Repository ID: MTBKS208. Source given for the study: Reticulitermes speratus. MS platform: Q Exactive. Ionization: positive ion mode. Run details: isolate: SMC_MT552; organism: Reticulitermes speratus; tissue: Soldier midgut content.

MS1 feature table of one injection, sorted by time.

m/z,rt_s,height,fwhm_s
519.4888,1544,3.0e4,9
425.2468,1544,2.7e4,9
320.2067,1544,2.4e4,34
512.3298,1546,4.0e4,23
242.9254,1546,3.2e4,177
302.2328,1546,2.2e4,39
318.9076,1547,3.3e4,12
227.0703,1549,7.9e4,1026
533.3410,1551,6.8e4,19
316.0017,1551,6.1e4,345
526.4322,1551,5.9e4,16
323.9314,1551,3.0e4,33
423.2751,1553,1.3e5,12
303.3046,1553,1.1e5,8
437.2698,1553,1.1e5,8
438.2672,1553,9.5e4,12
338.3752,1553,9.3e4,12
311.9305,1553,8.3e4,15
401.2620,1553,7.5e4,22
440.2668,1553,7.1e4,10
320.8694,1553,6.4e4,60
458.1618,1553,6.1e4,75
290.9126,1553,5.4e4,22
332.2797,1553,4.7e4,33
304.3081,1553,4.5e4,21
251.0370,1553,3.7e4,40
348.0708,1553,3.7e4,35
303.1147,1553,3.4e4,23
685.2047,1555,1.1e5,15
506.2561,1555,1.0e5,12
295.9564,1555,8.4e4,532
282.2790,1555,7.6e4,15
288.9221,1555,7.6e4,504
268.2633,1555,7.6e4,12
414.1729,1555,7.3e4,14
514.3689,1555,6.5e4,14
379.2486,1555,6.3e4,17
357.9270,1555,5.4e4,22
872.5430,1555,5.3e4,24
296.2945,1555,5.0e4,14
338.4134,1557,1.2e5,16
652.4119,1557,9.4e4,42
383.3997,1557,8.4e4,12
335.2227,1557,8.2e4,14
613.1838,1557,7.6e4,16
436.3423,1557,6.6e4,19
304.2648,1561,5.6e4,9
681.2528,1561,3.1e4,20
241.2036,1561,2.8e4,11
269.0631,1563,4.1e4,43
286.9266,1563,3.1e4,5
421.3221,1565,4.5e4,55
442.3010,1566,5.8e4,23
464.3736,1566,4.4e4,18
312.3260,1572,2.9e4,14
332.0682,1572,2.3e4,36
304.3028,1572,2.3e4,46
425.9145,1574,2.5e4,31
302.9716,1574,2.5e4,56
548.4080,1576,4.2e4,10
653.4152,1576,2.5e4,126
395.2768,1576,2.5e4,136
658.5105,1576,2.4e4,109
282.9049,1576,2.4e4,16
532.4337,1577,6.5e4,10
682.5253,1577,3.3e4,27
251.1277,1577,2.9e4,72
676.2974,1577,2.2e4,18
243.0427,1577,2.1e4,39
304.2299,1581,4.9e4,136
744.4819,1581,4.5e4,11
336.0082,1581,4.0e4,69
333.9744,1581,2.9e4,32
350.9823,1582,1.2e5,7
378.9781,1582,8.7e4,11
377.0183,1582,7.6e4,12
317.9357,1582,3.9e4,7
237.1639,1584,2.7e4,34
289.0627,1584,2.7e4,46
834.2401,1584,2.3e4,56
918.3719,1588,3.5e4,7
917.5733,1588,2.6e4,14
480.2342,1588,2.5e4,16
326.9947,1588,2.4e4,15
310.9774,1588,2.1e4,30
304.1899,1589,2.3e4,23
282.9048,1596,2.8e4,72
274.2739,1597,2.6e4,41
304.1932,1597,2.4e4,16
355.3683,1597,2.3e4,16
702.5371,1600,2.2e4,20
261.9611,1600,2.1e4,25
512.3309,1602,3.0e4,62
565.3628,1602,2.8e4,66
420.4049,1602,2.4e4,13
345.1311,1602,2.2e4,69
264.9761,1602,2.1e4,14
251.0007,1602,2.1e4,80
304.2337,1604,2.8e4,13
346.9844,1605,2.4e4,37
614.4837,1607,2.8e4,67
552.1971,1608,1.1e5,11
364.3575,1608,2.6e4,7
238.9072,1608,2.5e4,34
312.9428,1608,2.2e4,87
716.5311,1610,2.6e4,9
833.2416,1610,2.5e4,123
239.1640,1610,2.4e4,37
555.3537,1610,2.3e4,49
478.4255,1611,2.6e4,19
341.9046,1611,2.4e4,134
401.7638,1613,2.6e4,20
414.4306,1615,5.1e4,21
318.2276,1616,2.4e4,39
960.5953,1617,2.5e4,38
375.0064,1617,2.2e4,45
379.0977,1619,2.4e4,69
332.9594,1621,2.6e4,89
256.2634,1621,2.5e4,31
399.3469,1623,1.3e5,14
955.5709,1623,8.0e4,9
376.3788,1623,2.3e4,17
416.3735,1625,1.3e5,12
421.3288,1625,2.5e4,9
741.4696,1626,3.1e4,12
238.0151,1628,3.4e4,59
344.9845,1628,2.4e4,15
434.8534,1628,2.4e4,67
431.2382,1628,2.3e4,100
916.5687,1629,3.5e4,45
255.9440,1629,3.1e4,122
471.2872,1631,2.3e4,45
330.9767,1632,3.0e4,132
318.1910,1634,2.4e4,37
394.3527,1634,2.3e4,73
302.9336,1636,3.3e4,98
455.3132,1636,2.3e4,44
355.2844,1636,2.3e4,76
447.2301,1636,2.1e4,29
784.4903,1637,2.6e4,71
676.2978,1637,2.5e4,104
345.9395,1637,2.2e4,68
433.3314,1641,8.1e4,40
304.2716,1641,2.3e4,22
546.4887,1645,5.0e4,11
702.5368,1645,2.5e4,69
492.4415,1653,1.2e5,14
669.4491,1655,3.3e4,9
361.9127,1658,2.4e4,83
316.9860,1658,2.3e4,46
708.4392,1659,4.6e4,13
352.3573,1661,6.8e4,11
441.8884,1661,3.1e4,25
323.9316,1661,2.6e4,77
330.0084,1662,2.7e4,44
312.9429,1664,2.2e4,43
446.2914,1665,4.1e4,35
547.5203,1665,3.9e4,8
226.9515,1665,2.5e4,18
318.1531,1665,2.2e4,29
491.4573,1667,4.3e4,15
279.0322,1667,2.4e4,13
452.3220,1669,2.5e4,79
555.3538,1669,2.4e4,19
562.4466,1670,3.4e4,8
251.1642,1670,2.2e4,37
295.0036,1672,7.0e4,314
304.2661,1672,5.0e4,32
834.2392,1672,2.3e4,30
702.5075,1674,2.8e4,13
366.8660,1675,3.7e4,28
462.4304,1675,2.7e4,8
310.9774,1675,2.6e4,60
411.2508,1675,2.3e4,19
235.1904,1675,2.2e4,103
277.9100,1677,2.6e4,41
388.8571,1677,2.2e4,104
828.5165,1680,2.3e4,87
304.1903,1682,2.2e4,19
882.5703,1685,4.0e4,9
834.2406,1688,2.2e4,17
393.3151,1691,8.7e4,11
321.2466,1691,3.0e4,127
276.1211,1692,2.3e4,47
830.5551,1694,4.1e4,25
388.3422,1694,2.2e4,47
274.9387,1696,4.0e4,30
381.3728,1700,4.9e4,8
398.3993,1700,4.3e4,6
323.9570,1700,3.6e4,16
326.9847,1700,3.2e4,25
319.8718,1700,2.4e4,52
673.5282,1702,7.3e4,15
401.2619,1702,6.7e4,21
259.9658,1702,2.7e4,10
784.4897,1702,2.6e4,14
434.8531,1702,2.6e4,22
289.9900,1702,2.5e4,16
241.1224,1702,2.4e4,85
230.2478,1702,2.3e4,12
